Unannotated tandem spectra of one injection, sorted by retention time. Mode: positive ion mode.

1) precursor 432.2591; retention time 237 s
127.079   39
170.114   43
172.123   31
174.105   34
186.063   33
189.130   35
223.130   39
234.087   37
242.169   34
245.140   39
258.171   32
259.077   30
261.123   32
263.145   31
311.213   43
379.303   33
414.244   100
432.258   64

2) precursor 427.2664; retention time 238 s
86.061   5
99.042   8
129.053   7
165.059   5
174.090   5
182.126   5
195.132   5
248.983   5
250.062   5
251.162   8
269.162   5
271.085   4
289.087   5
325.160   5
333.194   4
408.239   5
425.257   11
427.268   100

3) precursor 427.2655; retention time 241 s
95.088   12
101.057   12
125.096   16
127.075   12
143.110   9
165.120   11
167.107   10
175.079   10
193.122   8
207.095   9
223.059   9
305.100   9
411.257   9
412.260   9
425.218   16
425.245   12
425.292   8
427.270   100

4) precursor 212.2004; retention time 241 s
105.031   22
105.066   9
107.084   8
127.077   10
135.116   4
150.064   10
153.089   9
166.078   11
169.083   6
175.078   5
175.146   10
187.103   8
193.089   7
193.117   6
193.161   23
194.125   8
195.143   7
212.197   100

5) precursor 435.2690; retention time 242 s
167.066   6
178.065   5
181.051   4
184.071   4
191.110   6
194.068   5
195.075   6
219.102   4
239.138   4
261.113   6
261.177   4
277.223   5
281.142   4
335.185   6
416.230   6
417.269   6
433.255   16
435.270   100

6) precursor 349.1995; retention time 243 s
94.064   6
95.087   6
139.072   4
167.076   5
173.058   4
177.053   6
193.125   6
207.147   5
233.109   7
249.112   11
260.139   5
287.164   9
290.209   5
311.221   6
315.226   5
331.188   9
347.189   7
349.195   100

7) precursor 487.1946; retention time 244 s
102.060   5
145.108   5
151.036   5
161.131   5
162.065   5
177.056   6
178.062   6
191.071   8
216.078   5
251.169   6
261.111   18
279.103   4
307.193   5
325.143   100
326.147   25
410.221   4
467.223   6
485.232   16

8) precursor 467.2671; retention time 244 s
121.041   8
139.050   8
150.069   12
159.056   9
165.101   7
224.137   7
245.146   9
251.120   44
261.120   14
264.135   8
265.138   17
290.142   7
292.164   7
351.164   8
441.207   7
449.268   15
465.252   24
467.265   100

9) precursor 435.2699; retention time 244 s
100.047   4
123.079   4
164.104   5
167.068   7
183.095   6
192.074   5
193.088   7
207.144   5
245.136   13
251.119   5
277.161   4
335.180   8
383.208   7
401.216   12
402.221   4
417.250   7
433.250   9
435.272   100

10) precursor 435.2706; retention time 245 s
97.063   4
121.102   4
130.091   3
167.070   6
193.087   5
203.061   3
206.121   4
213.110   6
223.090   4
251.123   5
259.086   3
262.109   3
263.090   3
335.185   9
401.216   7
419.243   3
433.248   11
435.270   100

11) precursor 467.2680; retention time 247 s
89.060   5
107.084   5
121.039   6
139.051   8
193.125   8
251.129   8
261.112   8
293.207   5
316.161   6
348.987   5
351.178   7
407.160   5
433.247   8
449.261   21
450.257   6
465.209   6
465.258   22
467.271   100

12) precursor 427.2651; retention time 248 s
85.062   44
98.103   50
99.079   48
125.096   45
163.114   100
166.130   51
183.101   86
192.076   52
203.105   55
211.090   73
223.186   48
257.160   63
275.170   59
377.260   56
390.229   46
392.206   49
407.244   54
416.141   44

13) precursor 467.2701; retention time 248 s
99.079   7
122.045   7
143.105   11
167.068   12
183.102   10
191.136   10
197.121   7
210.155   9
251.136   6
274.099   7
293.141   11
293.173   7
323.166   7
349.191   7
409.221   13
449.265   34
465.245   32
467.265   100

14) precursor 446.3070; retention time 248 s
93.069   56
99.044   44
111.044   48
111.075   51
149.098   50
165.127   56
169.087   46
179.070   59
201.089   45
287.124   80
333.171   100
352.127   63
371.224   52
374.193   44
397.126   59
409.258   51
411.246   61
412.279   51

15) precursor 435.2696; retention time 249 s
103.052   4
121.104   7
179.149   4
211.095   5
211.135   5
219.055   4
227.159   3
239.103   4
274.176   4
275.199   3
291.190   6
351.197   3
377.224   6
416.149   4
417.269   6
418.250   4
433.267   7
435.271   100

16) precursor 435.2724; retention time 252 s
133.082   3
161.131   3
208.073   3
239.158   4
255.171   3
291.194   4
292.195   5
333.175   3
368.117   3
375.223   4
377.236   3
416.142   5
417.265   7
418.260   7
433.222   8
433.247   7
433.285   3
435.272   100

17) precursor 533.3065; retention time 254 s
89.060   19
131.051   20
133.084   18
135.083   15
153.052   14
177.058   14
183.064   18
217.120   31
239.068   15
245.138   14
253.153   18
419.238   14
477.326   14
515.288   16
517.182   18
531.245   20
531.295   43
533.302   100

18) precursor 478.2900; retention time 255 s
147.044   55
154.098   36
162.064   71
163.111   42
177.115   47
237.122   39
252.080   37
267.164   41
275.158   57
303.085   46
317.205   51
371.211   39
443.262   60
444.289   46
459.271   38
475.290   50
476.267   100
476.307   49

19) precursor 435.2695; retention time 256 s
167.076   6
171.100   9
189.119   7
208.076   8
226.080   26
227.126   30
245.137   70
246.142   11
291.189   9
307.189   7
377.158   7
397.222   7
415.231   43
416.236   10
417.251   11
433.222   15
433.253   33
435.268   100

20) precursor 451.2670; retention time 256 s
99.044   12
123.078   11
153.095   14
183.103   13
205.168   12
217.160   12
227.127   21
245.139   43
307.149   14
309.163   13
387.221   10
393.212   13
415.237   25
416.237   15
433.250   14
434.283   13
449.251   37
451.272   100

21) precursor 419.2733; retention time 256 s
107.084   22
135.120   20
151.070   21
167.069   42
168.077   23
173.136   22
175.058   27
187.070   22
187.123   23
205.088   21
209.120   28
211.138   23
249.108   24
282.088   21
293.054   21
400.294   21
417.223   28
419.275   100

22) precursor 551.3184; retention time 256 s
109.064   15
184.070   44
188.085   16
191.071   20
245.141   16
283.212   16
333.171   17
333.205   19
335.185   22
337.109   46
377.189   18
377.232   33
387.207   16
433.218   16
531.302   16
549.298   47
549.373   28
551.314   100

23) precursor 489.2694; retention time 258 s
163.115   24
165.097   24
171.101   33
176.103   25
180.086   27
227.126   58
229.201   26
245.138   100
265.148   27
278.099   26
286.102   25
301.159   27
301.181   28
335.171   29
471.266   89
472.265   42
487.260   26
489.271   46

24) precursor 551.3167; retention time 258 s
140.065   14
167.107   12
183.099   13
184.074   14
192.061   15
204.079   13
233.152   12
257.110   13
266.243   12
298.133   12
337.108   12
339.176   13
407.209   13
433.213   15
435.237   12
493.259   12
549.297   48
551.320   100

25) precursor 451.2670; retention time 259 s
191.148   11
209.078   10
221.133   12
225.087   10
233.077   12
235.130   12
245.130   31
269.153   12
293.176   11
317.142   10
333.171   14
335.182   26
351.213   14
396.261   19
415.232   26
433.275   29
449.247   75
451.268   100

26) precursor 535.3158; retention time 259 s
86.074   7
101.058   7
105.067   9
111.078   9
165.092   12
173.095   7
175.037   7
221.134   7
231.134   7
235.135   12
307.194   7
384.226   8
419.243   8
486.152   8
515.306   11
519.263   12
533.295   33
535.314   100

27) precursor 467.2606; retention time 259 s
107.084   15
125.093   14
156.096   14
185.118   15
229.149   15
235.128   24
315.087   15
323.144   13
328.133   14
335.176   16
349.159   14
401.151   14
429.292   13
447.274   13
449.280   14
465.250   55
465.285   33
467.267   100

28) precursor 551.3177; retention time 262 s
97.098   15
111.077   15
123.001   14
167.102   20
184.075   15
185.132   15
199.127   14
251.128   15
265.172   15
283.150   22
325.159   16
335.196   22
429.074   17
493.273   14
531.270   17
549.301   100
549.359   26
551.316   98

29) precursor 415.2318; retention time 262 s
135.079   28
167.078   40
181.049   68
184.072   23
185.116   26
189.131   28
190.114   21
195.103   28
232.101   26
258.082   21
261.110   28
299.170   27
301.098   28
301.165   25
312.309   27
377.262   35
381.266   29
415.227   100

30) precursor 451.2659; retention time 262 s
152.121   12
208.137   10
223.126   10
227.128   19
250.154   12
251.162   12
257.146   9
277.111   11
283.150   9
309.167   13
341.210   13
415.232   21
417.259   10
431.279   11
433.250   15
435.256   21
449.257   77
451.268   100

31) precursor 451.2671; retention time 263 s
137.093   16
149.087   10
164.074   9
193.118   11
225.116   8
250.151   11
291.155   8
303.154   9
309.234   8
351.178   9
367.203   9
373.752   10
391.199   9
409.165   8
417.272   11
433.245   9
449.250   93
451.267   100

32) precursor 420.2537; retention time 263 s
109.098   71
123.078   64
149.129   64
177.128   79
181.047   99
193.079   77
200.129   78
233.079   64
233.113   60
245.138   100
259.148   91
265.083   60
313.185   67
319.184   85
335.222   56
359.254   83
418.146   55
418.171   59

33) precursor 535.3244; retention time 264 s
99.047   5
125.065   6
159.118   6
199.068   7
207.098   9
264.137   6
271.160   6
309.169   9
312.226   7
333.206   6
335.223   6
417.223   10
489.274   6
518.316   6
519.357   9
520.378   6
533.312   33
535.324   100

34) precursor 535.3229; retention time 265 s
107.095   7
133.027   8
137.058   11
165.052   12
165.098   8
167.068   13
177.114   12
235.093   7
252.130   7
271.150   7
293.221   7
312.128   8
319.149   8
335.220   8
401.223   12
483.352   8
533.308   25
535.322   100

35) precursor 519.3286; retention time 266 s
109.058   9
135.045   10
143.104   9
176.100   10
186.086   9
189.010   10
291.156   11
293.137   12
307.158   12
334.203   11
338.109   10
419.205   9
465.285   10
470.486   11
503.340   11
517.272   26
517.317   26
519.325   100

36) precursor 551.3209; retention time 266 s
168.075   23
177.109   56
184.069   32
184.147   24
193.115   26
221.069   24
265.142   35
327.122   28
335.187   22
377.181   29
409.228   35
435.226   26
504.312   23
531.295   24
548.289   48
549.307   100
549.376   33
551.325   96

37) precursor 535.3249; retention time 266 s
133.085   29
177.109   13
195.065   9
195.096   9
207.087   8
303.158   9
310.106   9
333.204   15
382.196   11
395.203   8
417.219   11
476.295   9
517.268   8
517.309   18
519.269   9
532.295   10
533.302   55
535.324   100

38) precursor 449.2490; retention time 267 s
93.074   12
95.083   13
118.089   13
127.070   14
165.091   13
193.164   16
239.079   12
245.189   13
248.868   11
261.154   16
289.174   19
413.276   12
429.240   13
433.256   15
447.183   12
447.227   26
447.261   28
449.251   100

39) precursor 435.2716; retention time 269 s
111.121   7
123.042   7
138.065   8
139.116   8
143.107   8
161.058   8
165.127   7
173.133   7
184.070   7
205.120   7
261.118   8
267.149   13
293.195   9
335.184   8
371.271   7
433.210   10
433.258   46
435.268   100

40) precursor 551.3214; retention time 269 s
123.112   17
165.052   15
165.084   23
183.180   21
209.084   15
269.081   16
290.208   48
311.085   16
332.168   15
349.204   19
435.234   19
449.260   14
519.296   20
535.329   15
549.299   59
549.340   35
549.387   27
551.314   100

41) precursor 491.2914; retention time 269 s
119.087   30
164.045   24
165.105   22
167.064   19
209.116   21
211.159   19
241.110   22
251.217   26
289.141   36
293.123   22
304.149   19
322.208   19
342.191   20
455.267   35
473.288   21
475.294   30
489.242   38
489.284   100

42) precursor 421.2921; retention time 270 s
101.023   7
138.094   6
141.093   4
161.092   4
162.034   4
163.109   4
174.100   5
209.153   4
228.144   7
234.021   4
249.101   4
251.121   4
265.190   8
281.096   5
388.214   5
404.244   7
419.248   14
421.294   100

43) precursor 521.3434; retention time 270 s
133.087   15
149.090   8
163.119   7
184.102   9
188.085   7
189.109   6
222.051   6
261.149   6
332.145   8
365.189   10
377.156   6
384.170   7
407.249   7
417.265   7
489.281   6
518.320   7
519.312   28
521.343   100

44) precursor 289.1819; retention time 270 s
125.092   20
151.100   14
158.099   10
161.130   4
168.089   12
175.113   14
203.071   8
205.134   13
221.150   8
228.230   8
229.156   12
247.127   13
248.158   6
253.161   9
254.216   19
260.222   11
271.169   100
272.174   29

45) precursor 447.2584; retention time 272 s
153.094   18
160.067   15
164.075   18
164.117   15
189.117   26
227.127   62
241.140   40
245.137   20
259.123   14
259.148   20
321.159   18
349.204   15
407.151   20
429.250   100
430.259   20
435.275   14
445.220   24
445.260   19

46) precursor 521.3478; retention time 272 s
97.063   10
153.087   11
172.082   12
215.128   10
229.123   10
261.150   12
293.226   10
299.936   15
363.211   10
379.187   10
420.284   10
451.301   12
483.325   10
501.319   13
505.308   12
519.286   86
519.327   66
521.350   100

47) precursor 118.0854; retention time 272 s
91.051   15
118.086   100

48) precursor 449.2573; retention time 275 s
121.038   12
137.060   10
169.105   10
193.122   14
195.131   10
209.118   17
216.099   10
223.089   13
231.122   10
263.139   11
292.116   12
333.204   16
351.214   11
393.088   15
429.236   13
447.239   29
447.271   17
449.253   100

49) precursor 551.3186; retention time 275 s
89.055   14
161.132   17
165.094   34
179.108   14
233.112   18
236.137   14
331.191   16
337.101   14
377.195   16
409.251   14
435.229   20
436.239   15
481.264   15
533.312   14
548.298   21
549.303   96
549.385   50
551.316   100

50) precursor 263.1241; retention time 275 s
133.095   12
139.070   20
164.112   12
177.167   16
192.076   12
199.192   6
245.251   4
261.108   12
263.122   100

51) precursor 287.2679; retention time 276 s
113.057   5
114.064   6
117.055   5
125.097   4
185.119   4
217.197   4
226.215   88
227.218   9
251.034   5
251.151   5
253.219   6
270.237   9
287.266   100

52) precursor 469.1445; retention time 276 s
89.059   8
97.063   6
99.044   8
127.074   8
143.105   7
149.097   7
176.122   6
191.068   5
195.135   7
219.135   5
220.064   7
240.235   5
247.111   6
435.232   5
448.325   7
450.270   6
467.261   13
469.146   100

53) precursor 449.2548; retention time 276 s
111.079   31
174.144   27
193.086   48
203.103   42
207.135   35
209.114   28
215.149   29
223.137   30
226.140   29
231.116   33
247.133   40
320.851   30
358.196   29
421.163   43
433.267   42
447.240   53
447.270   37
449.249   100

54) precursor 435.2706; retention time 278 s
147.077   6
161.129   7
184.074   7
189.122   8
193.111   8
209.078   10
213.129   6
227.122   13
235.084   7
245.145   7
273.152   7
275.200   6
277.135   6
277.154   6
335.192   11
359.259   7
433.252   22
435.268   100

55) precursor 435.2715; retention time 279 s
97.064   5
101.059   7
121.065   6
171.142   6
175.106   5
205.004   5
210.148   4
227.122   8
229.134   6
246.133   5
319.177   7
335.175   10
345.187   5
392.226   4
416.230   6
419.291   5
433.260   11
435.267   100

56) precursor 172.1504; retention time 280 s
114.095   29
128.106   100
130.105   29
142.122   29
153.090   28
158.141   35
159.144   32

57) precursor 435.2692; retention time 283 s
111.043   4
143.103   4
158.097   3
159.116   4
171.097   3
187.106   6
209.109   3
227.124   4
235.132   4
291.161   6
327.113   5
388.216   3
401.251   3
415.248   3
417.265   4
418.270   4
433.256   16
435.273   100

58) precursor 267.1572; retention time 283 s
113.093   10
135.077   10
139.112   22
148.116   10
173.131   13
174.104   7
177.128   10
184.074   12
189.126   11
191.104   8
203.143   11
210.142   9
225.148   9
235.082   9
240.241   14
249.177   6
251.190   6
267.156   100

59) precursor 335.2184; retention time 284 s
99.069   6
124.120   5
136.083   6
149.067   5
161.133   3
168.072   7
190.101   4
200.097   5
203.146   4
221.100   4
263.163   6
272.226   4
290.219   4
299.123   4
299.187   3
317.204   7
333.197   9
335.218   100

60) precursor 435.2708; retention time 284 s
87.039   9
124.043   9
134.087   8
153.089   9
177.087   8
181.121   9
184.075   13
219.149   11
221.165   9
227.125   13
261.183   8
299.076   9
317.139   9
375.204   9
401.259   8
415.254   12
433.253   24
435.269   100

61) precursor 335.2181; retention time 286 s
107.085   13
113.058   5
125.093   5
149.053   5
161.134   7
162.125   5
167.072   5
182.069   7
183.101   6
205.123   6
221.087   6
290.114   5
290.149   6
297.126   5
317.195   5
320.194   5
333.168   11
335.216   100

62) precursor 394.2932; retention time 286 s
104.071   21
127.078   10
167.065   8
167.118   11
175.110   8
189.126   8
202.162   9
224.164   14
227.055   10
275.202   10
283.155   12
359.190   8
359.253   16
361.286   9
375.241   12
376.266   11
377.260   8
394.295   100

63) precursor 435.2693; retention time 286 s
97.070   12
105.070   9
143.104   10
145.028   11
151.074   10
163.145   11
177.092   10
183.153   12
227.127   15
229.114   9
245.136   14
319.190   10
402.267   9
415.224   9
417.282   10
433.226   27
433.258   55
435.271   100

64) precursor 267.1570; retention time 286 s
109.065   81
139.111   50
143.109   82
153.099   52
158.095   51
167.105   69
186.804   75
222.077   100
223.130   65
224.179   82
231.171   37
233.072   51
249.143   97

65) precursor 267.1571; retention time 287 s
111.038   13
113.095   12
115.075   14
147.067   11
149.129   17
173.093   14
191.141   8
193.117   13
194.130   16
195.103   26
204.960   13
210.127   12
213.119   12
220.169   17
223.123   20
249.148   22
250.160   18
267.155   100

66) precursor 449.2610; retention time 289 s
121.038   25
127.076   10
151.078   9
165.159   9
175.110   9
189.164   8
195.118   11
211.092   8
228.144   11
262.143   10
333.212   9
349.311   8
411.274   8
413.271   9
431.255   38
432.248   17
447.246   8
449.263   100

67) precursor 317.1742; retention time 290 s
92.050   14
108.090   14
149.055   48
150.058   14
159.115   26
175.149   14
179.078   14
193.093   21
195.102   19
207.105   31
252.196   15
256.103   17
256.261   14
280.226   13
299.166   100
300.165   21
315.192   32
317.178   64

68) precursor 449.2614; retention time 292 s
95.082   10
111.084   11
137.056   9
155.083   10
183.101   14
239.122   10
251.093   11
259.153   9
305.110   10
306.128   10
317.185   9
335.223   10
384.173   9
431.256   20
432.337   10
433.258   9
447.252   23
449.263   100

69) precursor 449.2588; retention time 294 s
106.071   21
125.096   31
189.112   42
191.102   18
201.149   23
203.126   30
227.126   37
233.074   31
245.135   100
246.140   33
247.142   18
259.156   31
307.143   23
429.248   84
447.236   60
447.273   59
447.305   20
449.259   76

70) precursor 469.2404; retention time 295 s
81.070   8
111.115   9
128.071   9
173.127   8
185.131   8
193.110   7
199.100   7
209.116   8
223.103   9
251.207   8
251.252   8
259.196   8
267.106   9
281.140   10
337.205   7
369.260   9
467.272   14
469.240   100

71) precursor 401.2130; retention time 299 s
119.088   9
125.058   8
137.060   8
163.074   8
221.160   12
227.113   11
270.143   8
275.200   20
291.206   9
305.198   8
323.151   8
343.185   8
343.221   8
347.125   8
365.227   10
383.258   8
399.259   17
401.210   100

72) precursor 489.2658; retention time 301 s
97.027   5
143.104   7
147.117   4
151.113   7
162.038   6
163.116   4
170.134   4
203.114   4
215.141   6
225.075   5
266.147   6
283.162   5
375.216   6
471.278   6
486.314   5
487.270   6
487.317   11
489.267   100

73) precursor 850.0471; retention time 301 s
109.030   10
135.112   8
163.034   9
193.087   8
245.930   9
256.965   13
288.172   9
318.928   9
391.937   12
431.960   11
435.247   11
469.284   8
471.952   9
544.969   10
675.971   16
808.008   100
809.013   10
850.042   44

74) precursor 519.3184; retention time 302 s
97.063   10
99.041   9
135.114   11
137.132   10
167.106   9
187.114   9
225.158   12
241.190   14
275.110   9
297.183   9
335.250   9
361.197   10
394.229   9
419.248   9
461.279   15
501.320   16
517.308   52
519.318   100

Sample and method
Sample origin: Homo sapiens
Mass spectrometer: maXis
Study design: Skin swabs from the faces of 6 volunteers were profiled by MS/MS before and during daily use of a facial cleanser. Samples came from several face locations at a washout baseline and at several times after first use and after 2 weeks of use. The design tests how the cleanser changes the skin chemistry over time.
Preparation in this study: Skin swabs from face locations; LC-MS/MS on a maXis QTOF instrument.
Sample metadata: material: facial skin swab; treatment: Colgate facial cleanser; time: day 1, 4 hours after first use
Dataset: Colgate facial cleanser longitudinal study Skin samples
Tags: Facial cleanser, skin, temporal
